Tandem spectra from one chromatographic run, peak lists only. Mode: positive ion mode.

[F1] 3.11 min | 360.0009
105.0377 70
109.0321 91
119.0567 89
133.0750 84
149.0771 54
149.1074 54
159.0910 71
169.0769 63
176.9918 68
206.9104 59
225.1328 78
228.9554 59
301.1585 54
358.1959 100

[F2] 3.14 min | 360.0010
95.0525 57
107.0550 75
109.0707 54
121.0707 53
123.0523 61
131.0586 47
133.0730 100
157.0751 60
197.1138 82
259.0724 50
281.1053 53
299.1107 49
313.1671 52
357.1931 86

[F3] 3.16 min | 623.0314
289.9305 6
331.9424 10
351.9503 8
373.9548 4
393.9622 19
413.9701 11
415.9651 11
455.9834 16
475.9899 19
477.9856 30
540.0042 84
541.0071 10
558.0147 26
623.0314 100

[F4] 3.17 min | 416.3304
105.0385 4
109.0721 4
130.0952 100
131.0958 4
135.0598 2
155.0815 7
173.0957 3
230.1953 12
266.1993 2
285.2147 2
297.0614 7
302.2195 34
303.2208 5
416.3307 16

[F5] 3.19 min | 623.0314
289.9305 6
331.9424 10
351.9503 7
393.9637 18
413.9697 12
415.9661 11
455.9828 15
457.9792 5
475.9890 19
477.9855 33
540.0043 82
541.0059 8
558.0153 27
623.0316 100

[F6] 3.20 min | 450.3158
105.0389 32
106.0421 4
129.0429 3
134.0702 3
146.0696 2
164.0835 100
165.0874 16
264.1808 43
265.1852 8
450.3163 11

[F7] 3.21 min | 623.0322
289.9299 6
331.9432 9
351.9506 6
393.9627 17
413.9697 11
415.9653 11
455.9823 15
457.9796 5
475.9889 18
477.9855 31
540.0038 81
541.0056 7
558.0148 26
623.0319 100

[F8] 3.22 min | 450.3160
105.0392 37
134.0699 7
140.0424 5
149.0705 3
164.0839 100
165.0869 15
246.1745 3
264.1805 45
265.1831 5
320.1296 3
334.1927 3
407.2029 3
447.2321 3
450.3166 9

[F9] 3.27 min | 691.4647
107.0548 14
123.0520 17
133.0740 16
147.0911 18
155.0815 23
161.1086 19
183.1163 46
191.1231 15
193.0643 15
211.0776 15
223.1517 100
224.1551 13
251.1130 17
263.1863 31

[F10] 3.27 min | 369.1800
115.0458 5
117.0419 7
121.0735 7
136.0336 6
137.0181 5
155.0416 19
167.0579 6
211.0499 6
237.0929 72
238.0933 10
255.1087 7
269.1205 76
270.1272 13
369.1793 100

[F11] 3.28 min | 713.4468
223.1505 1
271.1071 1
329.1514 1
337.1578 2
369.1830 1
413.2155 1
499.3205 1
513.3374 17
514.3412 5
515.3447 1
651.4431 1
713.4468 100

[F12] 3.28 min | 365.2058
165.0620 77
166.0521 53
174.0678 50
178.0718 100
187.0781 71
194.0857 57
200.0857 48
207.0944 67
216.1015 47
227.1117 54
236.1179 51
253.1297 72
291.1578 59
297.0880 45

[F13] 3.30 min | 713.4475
337.1582 1
413.2168 1
513.3379 19
514.3405 6
515.3471 1
651.4525 1
693.4011 1
713.4470 100

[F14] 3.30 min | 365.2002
161.0413 42
165.0626 58
166.0510 41
178.0717 100
206.0860 50
207.0938 52
216.1015 47
227.1111 44
253.1281 66
291.1607 57
297.0889 62
323.1089 43
327.1697 43
363.2021 79

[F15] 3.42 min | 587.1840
154.0639 7
224.9266 7
228.0522 6
241.0558 6
264.0478 7
273.0776 9
304.1755 8
307.1769 15
347.1428 7
475.9903 7
486.1512 9
558.0190 18
585.3376 13
587.1823 100

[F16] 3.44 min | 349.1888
91.0220 8
96.0570 7
105.0375 9
107.0545 9
129.0407 7
131.0564 11
157.0751 8
169.0803 11
179.0542 7
209.0585 17
251.1092 9
303.1116 13
347.1649 13
349.1879 100

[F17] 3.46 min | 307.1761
81.0344 15
105.0376 18
107.0188 12
107.0557 15
117.0415 19
119.0555 11
133.0729 12
135.0538 14
143.0574 18
145.0744 14
155.0624 12
157.0805 12
161.0706 12
307.1758 100

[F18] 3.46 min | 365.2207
95.0532 12
199.0536 16
225.0964 12
237.0647 12
255.0727 22
269.0901 27
273.0833 33
285.0904 30
287.1009 25
305.1326 14
323.1387 13
341.1514 30
363.2082 14
365.2181 100

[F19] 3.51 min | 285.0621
133.0375 2
152.9934 4
242.0407 60
243.0448 9
270.0378 39
271.0409 6
285.0622 100

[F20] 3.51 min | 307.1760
79.0200 17
81.0357 10
95.0160 10
95.0531 11
105.0394 14
119.0567 12
131.0586 16
133.0406 12
133.0742 13
141.0444 9
145.0723 10
147.0553 9
157.0752 9
307.1744 100

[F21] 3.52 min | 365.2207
105.0398 11
183.0900 7
211.0446 7
231.0840 7
251.0799 14
255.0738 11
269.0910 35
273.0854 12
285.0848 10
287.1025 10
305.1297 7
323.1406 13
331.1758 26
365.2213 100

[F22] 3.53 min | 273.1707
91.0217 54
105.0374 49
117.0395 67
119.0567 100
129.0439 54
131.0578 90
133.0746 49
142.0521 47
143.0590 81
145.0753 83
155.0600 44
157.0769 79
203.0850 56
256.2500 86

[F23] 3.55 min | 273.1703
91.0220 39
105.0391 51
106.0552 36
117.0403 87
119.0565 38
128.0336 37
129.0423 93
131.0576 100
133.0748 36
143.0606 54
145.0752 57
157.0762 52
171.0929 61
256.2482 51

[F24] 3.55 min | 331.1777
79.0194 19
81.0349 9
93.0370 9
119.0556 9
131.0577 8
143.0579 8
145.0730 8
157.0760 13
159.0562 8
227.0517 11
237.1432 8
297.0631 100
298.0654 27
331.1780 17

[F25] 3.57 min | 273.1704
91.0211 100
106.0557 73
107.0548 51
117.0406 94
119.0562 44
129.0413 88
131.0573 89
143.0606 43
145.0743 95
157.0772 72
159.0919 54
169.0783 42
171.0948 53
256.2499 94

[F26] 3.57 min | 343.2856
105.0400 5
109.0712 6
131.0602 7
147.0559 5
147.0907 4
159.0196 11
161.1082 6
183.1519 7
240.2153 100
241.2192 15
242.2211 5
280.2472 6
308.2489 4
327.0378 8

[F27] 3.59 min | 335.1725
105.0385 12
121.0376 8
123.0513 9
129.0370 8
131.0587 10
135.0535 9
145.0761 13
157.0782 10
159.0562 9
159.0921 9
167.0135 8
167.0639 8
230.1063 8
335.1708 100

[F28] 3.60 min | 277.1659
79.0184 11
81.0356 9
91.0203 13
105.0394 10
107.0547 8
109.0351 8
111.0125 7
119.0562 10
133.0734 7
137.0321 100
138.0364 9
143.0586 8
161.0704 6
275.2624 35

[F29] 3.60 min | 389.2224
105.0401 3
106.0449 3
131.0564 3
136.0360 3
178.0670 3
205.0665 3
209.0345 3
219.0820 3
241.0502 3
369.1507 6
371.2063 4
387.1713 3
387.2086 3
389.2228 100

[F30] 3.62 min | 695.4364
513.3376 18
514.3410 5
515.3455 1
695.4362 100

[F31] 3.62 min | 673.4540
105.0393 17
107.0550 22
109.0709 16
123.0515 17
133.0371 17
161.1072 17
165.1033 17
183.1170 63
193.0650 20
223.1515 100
251.1130 35
263.1861 38
269.1249 35
277.1292 25

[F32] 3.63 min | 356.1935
105.0398 12
165.0612 28
174.0676 52
185.0809 38
194.0860 100
198.0882 12
207.0944 97
216.1011 58
227.1113 12
228.1782 11
240.1215 25
265.1406 35
291.1589 60
356.1944 12

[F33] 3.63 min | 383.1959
107.0572 6
155.0420 32
157.0766 5
229.0560 7
247.0659 10
251.1098 27
252.1134 10
269.1220 100
270.1212 10
271.1231 5
335.1761 5
347.1447 9
381.2062 9
383.1951 75

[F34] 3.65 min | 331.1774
91.0209 17
105.0402 18
109.0334 15
109.0728 15
117.0407 21
119.0559 15
129.0426 22
133.0726 22
143.0596 17
145.0748 21
155.0616 19
157.0776 22
159.0912 16
331.1760 100

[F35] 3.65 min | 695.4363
331.1778 2
347.1433 4
349.1596 2
353.1623 2
365.1551 2
383.2010 3
384.2052 3
389.2199 6
401.2142 3
402.2149 2
513.3389 19
514.3422 6
693.4089 2
695.4359 100

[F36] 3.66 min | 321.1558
97.0331 7
105.0393 14
117.0395 13
128.0380 7
130.9742 6
145.0386 8
148.9834 8
155.0596 7
171.0966 7
251.1979 14
252.1995 7
273.1002 6
319.1812 11
321.1570 100

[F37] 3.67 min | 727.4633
513.3370 22
514.3393 6
515.3438 1
727.4628 100

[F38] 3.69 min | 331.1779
91.0205 7
95.0524 6
105.0396 7
117.0402 6
131.0570 15
133.0746 6
157.0771 6
159.0916 5
164.9945 18
169.0783 6
183.0950 6
297.0634 100
298.0660 15
331.1775 30

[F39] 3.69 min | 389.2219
79.0192 5
105.0382 9
109.0706 5
146.0414 5
173.0711 6
221.0893 5
303.1155 14
319.1398 5
319.1718 6
329.1310 6
349.1854 7
353.1582 6
387.2023 6
389.2217 100

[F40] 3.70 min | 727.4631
331.1779 1
401.2152 2
513.3365 25
514.3414 7
515.3431 1
727.4625 100

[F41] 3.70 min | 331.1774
91.0211 13
105.0385 13
117.0403 11
119.0561 10
131.0574 21
133.0727 11
143.0591 12
157.0786 14
159.0550 9
159.0945 11
169.0784 9
171.0934 13
297.0627 36
331.1772 100

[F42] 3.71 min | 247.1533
79.0195 15
91.0212 98
93.0379 19
105.0391 100
117.0410 33
119.0571 42
129.0420 21
131.0581 53
133.0740 47
143.0607 16
145.0762 58
147.0916 18
157.0769 18
187.1270 34

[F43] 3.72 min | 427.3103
82.0307 9
109.0457 15
127.0583 14
128.0428 100
129.0458 9
219.1921 5
237.2051 5
254.2323 3
272.2443 32
273.2476 5
381.3023 48
382.3068 11
401.2200 3
427.3117 19

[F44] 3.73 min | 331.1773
93.0366 7
95.0533 7
105.0390 12
117.0416 6
119.0570 7
129.0442 10
143.0607 9
145.0370 6
145.0776 8
169.0767 8
297.0627 14
329.1378 6
329.2012 6
331.1774 100

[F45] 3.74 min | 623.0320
289.9298 5
331.9435 9
351.9514 6
393.9631 16
413.9713 11
415.9664 10
455.9825 17
457.9775 6
475.9901 17
477.9853 33
540.0043 86
541.0072 10
558.0143 26
623.0320 100

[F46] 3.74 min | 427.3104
91.0207 6
107.0531 6
128.0429 79
136.0350 7
149.1065 6
212.1797 7
237.2044 6
271.0757 8
272.2447 21
303.1206 8
347.1526 9
381.3028 100
382.3110 19
427.3080 15

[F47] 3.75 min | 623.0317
289.9297 6
331.9428 9
351.9510 8
393.9632 20
413.9709 14
415.9666 12
455.9827 17
457.9805 5
475.9888 20
477.9854 35
540.0038 90
541.0071 10
558.0153 29
623.0317 100

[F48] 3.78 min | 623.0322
289.9300 5
331.9439 10
351.9510 6
393.9633 17
413.9703 12
415.9662 11
455.9825 16
457.9787 4
475.9905 17
477.9853 32
540.0039 83
541.0069 9
558.0147 26
623.0317 100

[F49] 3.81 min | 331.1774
91.0218 9
93.0370 7
98.9519 43
105.0396 9
117.0370 5
131.0566 13
133.0741 5
145.0384 5
157.0766 8
159.0916 5
272.1889 9
273.1872 5
314.2131 8
331.1775 100

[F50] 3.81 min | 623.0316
289.9302 5
331.9441 9
351.9506 5
353.9458 4
393.9631 16
413.9700 12
415.9647 10
455.9816 16
475.9897 18
477.9853 30
540.0034 81
541.0068 8
558.0139 27
623.0321 100

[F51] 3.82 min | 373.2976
70.0282 29
87.0580 5
95.0529 5
115.0574 100
116.0414 31
133.0712 9
141.0390 5
191.0457 6
337.2729 9
338.2603 15
353.1595 5
355.2885 5
356.2727 8
371.1719 4

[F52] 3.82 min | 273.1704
91.0212 65
105.0392 66
117.0403 100
119.0567 41
129.0421 92
131.0580 90
143.0588 71
145.0758 75
157.0766 76
159.0919 45
161.0719 33
171.0937 77
175.0891 34
273.1708 38

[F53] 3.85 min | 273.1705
91.0209 34
105.0387 68
117.0398 60
119.0558 61
129.0423 63
131.0583 100
133.0731 36
143.0584 92
145.0747 74
155.0612 35
157.0764 73
159.0939 45
169.0780 35
171.0945 67

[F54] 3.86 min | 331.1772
81.0356 4
91.0211 7
98.9517 18
105.0395 8
109.0330 4
119.0581 5
129.0415 4
131.0580 6
133.0751 4
145.0736 6
168.9935 4
193.0625 4
265.0570 5
331.1774 100

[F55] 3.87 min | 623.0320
289.9306 4
331.9435 7
351.9502 5
393.9626 17
413.9689 9
415.9659 11
455.9825 13
457.9781 4
475.9902 17
477.9852 29
540.0035 83
541.0082 9
558.0154 24
623.0319 100

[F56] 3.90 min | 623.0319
289.9303 4
331.9428 8
351.9506 6
393.9642 13
413.9699 8
415.9648 10
455.9828 13
475.9894 15
477.9856 26
540.0040 75
541.0060 8
558.0153 23
623.0322 100

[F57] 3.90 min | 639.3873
149.0698 3
282.2642 2
300.2794 4
318.2874 7
331.1775 100
332.1803 23
333.1910 13
334.1949 2
335.2070 3
476.3208 3
479.3390 2
480.3507 2
622.0291 2
636.4156 2

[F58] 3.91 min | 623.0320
289.9301 6
331.9426 10
351.9492 7
393.9628 18
413.9702 12
415.9655 11
455.9829 16
457.9791 6
475.9891 17
477.9858 31
540.0042 82
541.0064 9
558.0154 28
623.0319 100

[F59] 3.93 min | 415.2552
87.9876 17
115.0023 61
117.0010 10
119.0581 11
121.0728 13
131.0594 12
157.0763 17
159.0499 12
161.0138 87
171.0928 10
254.1935 9
301.1657 10
413.2314 10
415.2537 100

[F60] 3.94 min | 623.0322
289.9310 7
331.9428 11
351.9521 6
393.9628 22
413.9712 14
415.9658 13
455.9820 15
457.9796 6
475.9892 19
477.9857 33
540.0041 88
541.0059 9
558.0157 26
623.0320 100

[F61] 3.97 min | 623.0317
289.9297 6
331.9436 11
351.9513 7
393.9615 19
413.9704 12
415.9655 14
455.9834 16
457.9789 5
475.9895 19
477.9854 33
540.0042 82
541.0063 9
558.0154 26
623.0319 100

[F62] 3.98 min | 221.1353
105.0394 26
107.0542 13
109.0359 36
119.0570 31
121.0718 13
123.0522 49
133.0742 49
145.0759 15
151.0514 100
152.0561 12
159.0930 15
161.1082 52
162.1131 17
221.1348 56

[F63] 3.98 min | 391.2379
129.0404 5
147.0537 5
177.0673 4
271.0727 4
283.0768 4
287.1165 4
305.1304 7
323.1451 6
349.1879 15
351.1703 5
357.1968 13
369.1824 4
389.2211 16
391.2383 100

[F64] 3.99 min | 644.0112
254.2312 9
331.1776 39
332.1805 10
333.1939 100
334.1954 11
335.2089 82
355.1757 8
367.1711 9
369.1846 9
609.3311 11
641.2654 17
641.3437 12
642.2662 10
644.0109 15

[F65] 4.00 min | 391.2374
143.0589 9
197.1135 8
219.0785 10
267.0724 12
283.0747 15
287.1111 13
305.1285 11
319.1122 8
323.1407 12
349.1882 16
357.1939 30
369.1859 8
389.2179 24
391.2378 100

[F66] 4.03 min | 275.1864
79.0191 45
91.0211 58
105.0391 81
111.0498 51
117.0413 37
119.0562 58
131.0576 100
133.0742 67
143.0595 38
145.0753 74
147.0918 37
157.0772 37
159.0928 63
173.1090 67

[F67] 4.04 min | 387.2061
91.0214 8
107.0544 8
131.0574 19
133.0707 9
147.0550 7
178.0085 9
223.0416 8
230.1004 8
251.0838 9
269.0905 8
285.0869 9
303.1158 7
349.1564 13
387.2074 100

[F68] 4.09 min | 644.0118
149.0705 4
173.1095 5
257.1055 4
300.2784 15
319.1125 4
331.1757 4
333.1944 100
334.1954 20
335.2074 19
336.2138 7
641.3128 4
641.3826 7
642.3968 7
644.0060 9

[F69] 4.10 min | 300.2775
83.0520 45
93.0375 53
95.0530 59
97.0324 35
97.0679 54
107.0549 84
121.0729 66
125.0680 35
135.0896 100
139.0849 32
149.1074 58
153.1018 33
163.1239 37
177.1425 51

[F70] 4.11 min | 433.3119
112.0574 11
116.0407 18
119.0563 13
133.0725 17
158.0690 36
175.0970 38
267.0794 15
269.0939 15
349.1598 20
367.1713 20
374.2669 11
431.1956 11
431.2353 20
433.3112 100

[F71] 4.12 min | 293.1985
79.0189 44
81.0348 37
91.0213 76
93.0372 56
95.0532 48
105.0388 100
117.0407 48
119.0566 84
131.0582 65
133.0742 54
145.0758 45
147.0910 40
159.0922 38
177.1051 51

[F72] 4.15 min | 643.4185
311.1674 3
333.1930 100
334.1969 20
335.2074 17
336.2115 3
522.2896 2
611.3417 4

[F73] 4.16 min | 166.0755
67.0177 5
77.0019 4
79.0188 3
84.9262 17
91.0222 3
95.0171 10
105.0386 4
107.0195 3
107.9849 3
108.0245 4
110.0060 5
123.0154 100
124.0206 6
151.0505 29

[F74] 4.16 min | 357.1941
101.0401 8
131.0563 6
133.0731 8
145.0773 6
147.0921 6
254.2358 5
255.0781 5
259.0779 5
298.2621 100
299.2661 7
339.1772 5
355.1740 11
355.2849 10
357.1930 73

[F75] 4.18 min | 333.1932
91.0207 5
93.0371 5
105.0392 8
117.0404 7
119.0571 11
129.0423 7
131.0581 6
133.0733 6
143.0589 5
145.0757 6
157.0761 4
161.0723 5
169.0763 5
333.1932 100

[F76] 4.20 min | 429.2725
91.0217 6
100.9856 42
117.0394 6
121.0725 7
135.0906 7
145.0752 7
146.9968 100
148.0001 6
175.0311 14
241.0563 6
331.1720 7
349.1562 9
427.2050 8
429.2694 53

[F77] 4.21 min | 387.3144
70.0284 25
113.0406 6
115.0570 100
116.0415 45
133.0702 9
141.0401 8
158.0640 11
175.0964 5
333.2778 5
351.2920 7
352.2756 8
369.3015 5
370.2878 7
385.3141 11

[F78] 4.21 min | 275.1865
91.0215 76
93.0375 29
105.0389 100
107.0556 28
117.0398 74
119.0571 68
131.0578 79
133.0736 58
141.0437 26
143.0578 24
145.0758 87
147.0911 31
159.0938 40
161.1083 28

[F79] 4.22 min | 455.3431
82.0275 7
127.0584 13
128.0427 73
129.0475 8
130.0570 7
142.0609 12
183.0985 7
300.2769 17
324.2772 9
349.1596 16
351.1744 7
409.3362 100
410.3409 27
455.3446 18

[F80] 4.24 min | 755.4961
265.1289 1
437.1896 1
438.1925 1
513.3378 22
514.3396 6
515.3444 1
653.4238 1
713.4549 2
714.4572 1
753.3947 1
753.4305 1
753.4651 1
755.4953 100

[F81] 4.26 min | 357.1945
79.0180 16
81.0357 27
93.0374 48
95.0538 23
97.0688 20
107.0544 24
109.0708 16
121.0726 80
125.0668 16
135.0903 56
149.1063 23
219.1904 29
237.2039 34
357.1957 100

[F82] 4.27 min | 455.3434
82.0293 4
100.0441 12
109.0720 3
127.0587 6
128.0428 64
129.0443 4
156.0755 5
173.0699 3
300.2766 8
409.3350 100
410.3393 29
411.3417 5
453.2455 3
455.3427 19

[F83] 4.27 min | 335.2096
91.0201 9
105.0389 7
129.0415 8
131.0586 11
133.0726 6
135.0539 6
143.0611 8
145.0743 9
157.0749 6
161.0724 6
169.0813 9
195.0823 7
333.1937 12
335.2081 100

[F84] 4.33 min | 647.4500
107.0538 3
159.0567 3
299.1873 3
327.2354 4
333.1938 14
335.2086 100
336.2126 17
337.2200 7
355.1680 3
357.1924 19
369.1891 5
379.1812 6
395.2752 3
613.3589 4

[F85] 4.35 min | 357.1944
95.0522 5
105.0382 3
117.0416 4
119.0549 4
131.0586 4
133.0775 3
143.0580 4
149.0706 3
157.0796 3
185.1106 5
259.1192 3
275.1075 4
355.1752 4
357.1939 100

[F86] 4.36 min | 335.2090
91.0229 14
93.0367 20
105.0398 22
117.0405 15
119.0559 15
129.0426 13
131.0586 22
133.0751 15
143.0598 15
145.0755 14
157.0769 14
159.0930 11
171.0945 11
335.2092 100

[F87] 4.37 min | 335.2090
81.0369 11
91.0219 20
93.0369 12
105.0395 11
117.0398 20
129.0409 19
131.0576 19
133.0740 10
143.0583 16
145.0753 15
155.0601 12
171.0932 17
185.1104 13
335.2086 100

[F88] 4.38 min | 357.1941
93.0363 8
105.0392 6
109.0709 8
119.0583 6
131.0587 6
137.0352 4
143.0582 5
171.0942 5
197.1124 5
243.0811 10
257.0975 8
273.0918 7
355.1798 5
357.1935 100

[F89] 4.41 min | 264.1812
79.0192 53
85.9890 11
91.0213 43
93.0374 40
105.0395 34
107.0550 88
111.0148 14
119.0554 23
131.0578 23
142.0608 100
145.0765 36
147.0920 12
163.0874 13
173.0752 11

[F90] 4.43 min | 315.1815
91.0205 39
93.0368 33
95.0534 33
105.0386 36
119.0579 39
131.0580 41
133.0737 30
145.0760 29
149.0338 32
149.1070 30
206.0992 29
282.2674 100
298.2054 30
300.2760 33

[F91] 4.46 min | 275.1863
79.0191 25
91.0208 84
93.0369 33
95.0528 25
105.0387 100
117.0406 42
119.0569 82
131.0581 55
133.0740 57
145.0751 48
147.0911 35
159.0932 26
173.1102 19
275.1873 20

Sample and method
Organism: Rivulariaceae (cyanobacteria)
Mass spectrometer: maXis
Preparation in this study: Cyanobacteria extracts and SPE fractions; UltiMate 3000 UPLC, Kinetex 1.7 um C18 column (50x2.1 mm), maXis Impact HD Q-TOF, ESI.
Extract: crude extract
Method: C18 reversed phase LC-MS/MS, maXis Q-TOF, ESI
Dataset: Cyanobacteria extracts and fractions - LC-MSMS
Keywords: Rivulariaceae, Cyanobacteria
